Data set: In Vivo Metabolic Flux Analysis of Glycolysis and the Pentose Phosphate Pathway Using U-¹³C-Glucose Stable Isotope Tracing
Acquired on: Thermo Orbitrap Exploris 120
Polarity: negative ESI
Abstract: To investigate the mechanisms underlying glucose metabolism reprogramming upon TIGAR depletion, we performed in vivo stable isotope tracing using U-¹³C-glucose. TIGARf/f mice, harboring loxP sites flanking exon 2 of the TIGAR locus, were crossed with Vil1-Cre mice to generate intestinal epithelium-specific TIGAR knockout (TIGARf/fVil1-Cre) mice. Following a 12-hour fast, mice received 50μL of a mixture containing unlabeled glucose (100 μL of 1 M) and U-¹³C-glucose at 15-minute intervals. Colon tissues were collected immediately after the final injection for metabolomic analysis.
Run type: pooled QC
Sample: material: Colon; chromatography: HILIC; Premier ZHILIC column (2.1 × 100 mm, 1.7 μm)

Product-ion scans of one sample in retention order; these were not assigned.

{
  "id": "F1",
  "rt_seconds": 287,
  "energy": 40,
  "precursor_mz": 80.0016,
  "peaks": [[60.1709, 12], [80.0018, 100]]
}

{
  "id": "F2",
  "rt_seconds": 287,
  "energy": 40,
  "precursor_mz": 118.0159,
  "peaks": [[66.0098, 4], [72.0090, 5], [74.0247, 100], [90.0097, 18], [100.9259, 35], [118.0158, 57]]
}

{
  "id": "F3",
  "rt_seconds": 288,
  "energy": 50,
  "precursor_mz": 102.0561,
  "peaks": [[52.3869, 29], [58.0798, 28], [102.0563, 100]]
}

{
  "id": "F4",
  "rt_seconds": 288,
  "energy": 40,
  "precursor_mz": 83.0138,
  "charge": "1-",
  "peaks": [[55.0189, 68], [83.0137, 100]]
}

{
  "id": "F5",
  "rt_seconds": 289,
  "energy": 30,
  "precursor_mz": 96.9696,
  "peaks": [[78.9590, 100], [96.9698, 70]]
}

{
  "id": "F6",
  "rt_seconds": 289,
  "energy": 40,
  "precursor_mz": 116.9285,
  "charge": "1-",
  "peaks": [[66.0097, 13], [74.0248, 35], [90.0097, 48], [100.9260, 100]]
}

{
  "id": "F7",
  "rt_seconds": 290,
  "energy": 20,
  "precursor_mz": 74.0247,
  "peaks": [[65.9068, 1], [67.4769, 1], [69.0722, 1], [74.0248, 100]]
}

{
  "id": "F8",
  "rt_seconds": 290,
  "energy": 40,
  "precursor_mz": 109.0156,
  "peaks": [[66.0095, 6], [77.0684, 5], [109.0157, 100]]
}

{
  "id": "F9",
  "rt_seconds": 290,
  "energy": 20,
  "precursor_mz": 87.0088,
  "peaks": [[59.0139, 4], [87.0088, 100]]
}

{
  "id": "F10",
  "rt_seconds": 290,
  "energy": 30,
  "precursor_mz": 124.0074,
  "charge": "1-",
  "peaks": [[79.9574, 25], [124.0075, 100]]
}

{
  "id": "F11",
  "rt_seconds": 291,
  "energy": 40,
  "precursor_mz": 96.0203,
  "peaks": [[74.7888, 2], [96.0203, 100]]
}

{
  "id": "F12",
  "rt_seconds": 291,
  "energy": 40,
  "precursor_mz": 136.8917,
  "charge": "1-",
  "peaks": [[66.0098, 3], [66.0349, 3], [74.9992, 3], [75.9333, 3], [93.0458, 83], [99.9254, 6], [136.8916, 100]]
}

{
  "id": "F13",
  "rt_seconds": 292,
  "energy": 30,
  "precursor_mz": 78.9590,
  "peaks": [[60.9417, 8], [63.4741, 8], [78.9592, 100]]
}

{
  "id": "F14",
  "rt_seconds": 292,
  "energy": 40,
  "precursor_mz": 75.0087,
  "peaks": [[72.9931, 5], [75.0088, 100]]
}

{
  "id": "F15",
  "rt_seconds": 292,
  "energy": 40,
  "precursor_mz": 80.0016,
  "peaks": [[56.4524, 3], [72.1672, 2], [80.0017, 100]]
}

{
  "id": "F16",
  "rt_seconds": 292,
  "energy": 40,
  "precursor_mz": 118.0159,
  "peaks": [[66.0097, 9], [74.0249, 38], [90.0096, 32], [94.9628, 4], [100.9258, 61], [118.0160, 100]]
}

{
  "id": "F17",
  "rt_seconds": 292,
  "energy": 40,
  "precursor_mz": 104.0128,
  "peaks": [[72.0093, 5], [74.0248, 100], [104.0129, 66]]
}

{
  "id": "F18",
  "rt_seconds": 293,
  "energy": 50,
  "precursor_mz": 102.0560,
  "peaks": [[52.4053, 43], [57.9936, 45], [102.0564, 100]]
}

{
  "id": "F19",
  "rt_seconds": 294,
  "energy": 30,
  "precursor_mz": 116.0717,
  "peaks": [[99.9258, 42], [116.0716, 100]]
}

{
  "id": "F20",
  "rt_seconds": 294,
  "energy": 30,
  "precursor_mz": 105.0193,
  "peaks": [[73.1762, 35], [105.0191, 100]]
}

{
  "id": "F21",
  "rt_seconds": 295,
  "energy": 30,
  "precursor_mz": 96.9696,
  "peaks": [[78.9592, 100], [96.9698, 46]]
}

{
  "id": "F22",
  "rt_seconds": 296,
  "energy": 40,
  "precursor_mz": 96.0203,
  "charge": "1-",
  "peaks": [[69.3960, 2], [77.3775, 3], [83.1247, 2], [96.0203, 100]]
}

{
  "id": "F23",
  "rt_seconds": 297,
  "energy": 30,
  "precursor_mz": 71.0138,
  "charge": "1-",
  "peaks": [[56.1867, 4], [71.0140, 100]]
}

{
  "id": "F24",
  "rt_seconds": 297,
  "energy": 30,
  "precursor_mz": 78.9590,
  "peaks": [[78.9191, 36], [78.9591, 91], [79.0176, 100]]
}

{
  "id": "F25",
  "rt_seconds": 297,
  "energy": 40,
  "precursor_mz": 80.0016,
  "peaks": [[57.5990, 2], [67.6890, 2], [80.0016, 100]]
}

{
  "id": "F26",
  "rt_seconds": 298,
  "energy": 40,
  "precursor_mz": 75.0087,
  "peaks": [[69.7300, 6], [75.0088, 100]]
}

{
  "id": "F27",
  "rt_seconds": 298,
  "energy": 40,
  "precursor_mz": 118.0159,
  "peaks": [[52.0179, 4], [66.0099, 10], [74.0248, 15], [90.0098, 33], [91.9512, 4], [100.9260, 70], [118.0159, 100]]
}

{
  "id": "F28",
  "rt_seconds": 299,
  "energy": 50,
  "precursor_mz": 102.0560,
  "peaks": [[51.1252, 33], [58.4653, 40], [60.2134, 32], [60.6573, 36], [66.0269, 32], [86.8903, 33], [99.4926, 36], [102.0562, 100]]
}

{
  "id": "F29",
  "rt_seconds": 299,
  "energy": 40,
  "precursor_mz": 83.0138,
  "peaks": [[55.0192, 39], [83.0138, 100]]
}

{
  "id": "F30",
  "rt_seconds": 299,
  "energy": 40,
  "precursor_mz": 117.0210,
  "peaks": [[99.9258, 100], [117.0206, 17]]
}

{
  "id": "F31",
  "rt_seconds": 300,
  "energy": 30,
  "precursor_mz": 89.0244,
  "peaks": [[71.0138, 4], [89.0244, 100]]
}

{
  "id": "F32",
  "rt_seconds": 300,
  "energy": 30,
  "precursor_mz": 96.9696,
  "peaks": [[78.9591, 100], [96.9698, 77]]
}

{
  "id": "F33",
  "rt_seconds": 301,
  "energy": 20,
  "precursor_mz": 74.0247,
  "peaks": [[51.8950, 1], [74.0247, 100]]
}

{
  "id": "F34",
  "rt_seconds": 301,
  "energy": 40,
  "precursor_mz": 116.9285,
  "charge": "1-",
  "peaks": [[66.0100, 9], [74.0249, 14], [76.0882, 5], [90.0100, 36], [100.9260, 100]]
}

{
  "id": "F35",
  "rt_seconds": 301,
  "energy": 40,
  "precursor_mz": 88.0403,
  "peaks": [[53.2860, 2], [55.0004, 2], [58.3745, 2], [59.8406, 2], [67.6233, 2], [88.0404, 100]]
}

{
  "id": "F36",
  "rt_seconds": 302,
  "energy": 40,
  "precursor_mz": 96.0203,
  "peaks": [[74.1685, 2], [96.0203, 100]]
}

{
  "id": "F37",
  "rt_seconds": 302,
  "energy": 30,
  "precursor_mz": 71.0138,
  "peaks": [[69.0778, 5], [71.0139, 100]]
}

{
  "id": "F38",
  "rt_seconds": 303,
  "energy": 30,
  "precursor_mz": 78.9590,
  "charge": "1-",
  "peaks": [[59.6567, 1], [78.9591, 100]]
}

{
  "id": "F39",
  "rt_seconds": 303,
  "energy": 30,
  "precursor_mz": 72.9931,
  "peaks": [[72.9931, 11], [73.0295, 100]]
}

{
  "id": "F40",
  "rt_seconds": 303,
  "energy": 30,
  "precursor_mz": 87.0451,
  "peaks": [[59.0138, 75], [87.0452, 100]]
}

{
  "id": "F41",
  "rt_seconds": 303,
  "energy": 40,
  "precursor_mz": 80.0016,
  "peaks": [[59.8437, 2], [73.3210, 2], [76.8413, 2], [77.0157, 3], [80.0016, 100]]
}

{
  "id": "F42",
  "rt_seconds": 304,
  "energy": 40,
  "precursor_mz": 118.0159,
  "peaks": [[66.0097, 9], [74.0247, 12], [90.0096, 30], [100.9259, 22], [118.0157, 100]]
}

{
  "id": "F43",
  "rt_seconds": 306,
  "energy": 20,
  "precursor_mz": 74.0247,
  "peaks": [[73.2194, 2], [74.0039, 2], [74.0248, 100]]
}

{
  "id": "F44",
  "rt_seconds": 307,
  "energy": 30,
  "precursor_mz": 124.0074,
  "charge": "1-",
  "peaks": [[79.9574, 30], [124.0074, 100]]
}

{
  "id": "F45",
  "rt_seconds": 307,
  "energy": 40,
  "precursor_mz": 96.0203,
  "peaks": [[70.8061, 2], [70.8645, 2], [96.0203, 100]]
}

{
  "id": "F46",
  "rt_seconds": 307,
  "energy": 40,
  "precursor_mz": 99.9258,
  "peaks": [[55.8425, 6], [68.4323, 5], [68.8737, 4], [75.0046, 5], [99.9258, 100]]
}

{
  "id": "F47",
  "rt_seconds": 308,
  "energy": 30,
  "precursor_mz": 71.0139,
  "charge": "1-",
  "peaks": [[71.0138, 100]]
}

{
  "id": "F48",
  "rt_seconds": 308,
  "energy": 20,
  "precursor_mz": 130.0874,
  "peaks": [[115.8584, 2], [130.0874, 100]]
}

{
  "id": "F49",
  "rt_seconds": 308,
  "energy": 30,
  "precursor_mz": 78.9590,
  "peaks": [[70.8964, 6], [78.9589, 100]]
}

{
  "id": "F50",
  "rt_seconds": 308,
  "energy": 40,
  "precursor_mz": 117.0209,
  "peaks": [[99.9258, 100], [117.0206, 15]]
}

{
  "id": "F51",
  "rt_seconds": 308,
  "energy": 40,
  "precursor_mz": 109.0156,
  "peaks": [[66.0100, 7], [94.7825, 6], [109.0158, 100]]
}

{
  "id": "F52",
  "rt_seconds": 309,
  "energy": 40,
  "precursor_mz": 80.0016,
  "peaks": [[76.5109, 3], [80.0016, 100]]
}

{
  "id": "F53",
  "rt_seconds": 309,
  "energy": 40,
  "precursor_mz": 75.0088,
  "peaks": [[58.3438, 13], [75.0088, 100]]
}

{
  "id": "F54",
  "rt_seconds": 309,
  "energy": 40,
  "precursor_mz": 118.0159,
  "peaks": [[66.0097, 9], [74.0247, 13], [90.0097, 32], [100.9260, 100], [101.9242, 5], [118.0159, 98]]
}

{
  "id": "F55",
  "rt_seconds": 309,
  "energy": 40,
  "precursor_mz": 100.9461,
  "peaks": [[55.0189, 23], [59.0141, 6], [73.0295, 5], [100.9463, 100]]
}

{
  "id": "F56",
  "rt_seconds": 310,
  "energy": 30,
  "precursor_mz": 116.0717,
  "peaks": [[99.9260, 44], [116.0718, 100]]
}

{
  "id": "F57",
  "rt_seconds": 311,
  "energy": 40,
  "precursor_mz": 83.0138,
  "peaks": [[55.0191, 53], [83.0135, 100]]
}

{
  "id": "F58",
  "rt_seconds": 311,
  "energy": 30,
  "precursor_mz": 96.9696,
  "peaks": [[78.9591, 100], [96.9698, 59]]
}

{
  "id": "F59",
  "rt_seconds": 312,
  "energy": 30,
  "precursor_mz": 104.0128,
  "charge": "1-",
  "peaks": [[60.2757, 85], [65.2402, 93], [102.0913, 100]]
}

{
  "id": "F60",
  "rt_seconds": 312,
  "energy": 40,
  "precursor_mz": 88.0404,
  "peaks": [[62.5238, 2], [88.0405, 100]]
}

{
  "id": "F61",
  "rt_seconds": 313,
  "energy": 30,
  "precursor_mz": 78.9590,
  "peaks": [[52.1198, 4], [58.4204, 4], [78.9592, 100]]
}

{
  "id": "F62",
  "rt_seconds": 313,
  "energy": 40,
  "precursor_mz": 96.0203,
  "peaks": [[51.2385, 2], [61.5023, 2], [91.5524, 2], [96.0206, 100]]
}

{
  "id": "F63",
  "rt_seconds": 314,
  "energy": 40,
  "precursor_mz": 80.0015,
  "peaks": [[57.9726, 3], [80.0017, 100]]
}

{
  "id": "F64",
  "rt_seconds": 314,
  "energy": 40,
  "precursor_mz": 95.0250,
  "peaks": [[65.9851, 6], [76.9702, 53], [95.0253, 100]]
}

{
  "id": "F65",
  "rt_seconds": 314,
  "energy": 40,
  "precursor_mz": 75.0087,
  "peaks": [[51.3621, 7], [75.0088, 100]]
}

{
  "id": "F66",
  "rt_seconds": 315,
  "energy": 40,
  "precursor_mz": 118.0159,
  "peaks": [[60.0031, 3], [66.0098, 7], [74.0248, 12], [90.0098, 36], [100.9262, 18], [118.0159, 100]]
}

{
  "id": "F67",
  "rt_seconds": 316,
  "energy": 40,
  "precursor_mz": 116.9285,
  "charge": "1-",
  "peaks": [[66.0098, 20], [74.0249, 35], [90.0098, 100], [100.9259, 71]]
}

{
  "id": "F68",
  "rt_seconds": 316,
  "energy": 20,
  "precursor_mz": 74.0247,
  "peaks": [[56.7880, 2], [58.3918, 2], [74.0248, 100]]
}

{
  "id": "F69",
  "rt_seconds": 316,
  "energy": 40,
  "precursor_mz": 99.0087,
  "peaks": [[71.0140, 100], [99.0088, 32]]
}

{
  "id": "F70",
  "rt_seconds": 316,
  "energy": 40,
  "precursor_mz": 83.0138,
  "peaks": [[55.0190, 59], [83.0135, 100]]
}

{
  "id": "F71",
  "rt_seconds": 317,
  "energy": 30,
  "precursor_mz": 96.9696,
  "peaks": [[78.9591, 100], [89.0151, 6], [96.9699, 70]]
}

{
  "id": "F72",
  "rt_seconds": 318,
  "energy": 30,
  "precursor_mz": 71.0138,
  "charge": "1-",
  "peaks": [[68.3916, 1], [71.0140, 100]]
}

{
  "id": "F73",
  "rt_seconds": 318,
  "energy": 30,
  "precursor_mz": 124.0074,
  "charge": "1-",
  "peaks": [[79.9575, 29], [124.0075, 100]]
}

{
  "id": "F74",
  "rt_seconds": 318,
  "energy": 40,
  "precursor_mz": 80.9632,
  "peaks": [[52.1427, 2], [80.9633, 100]]
}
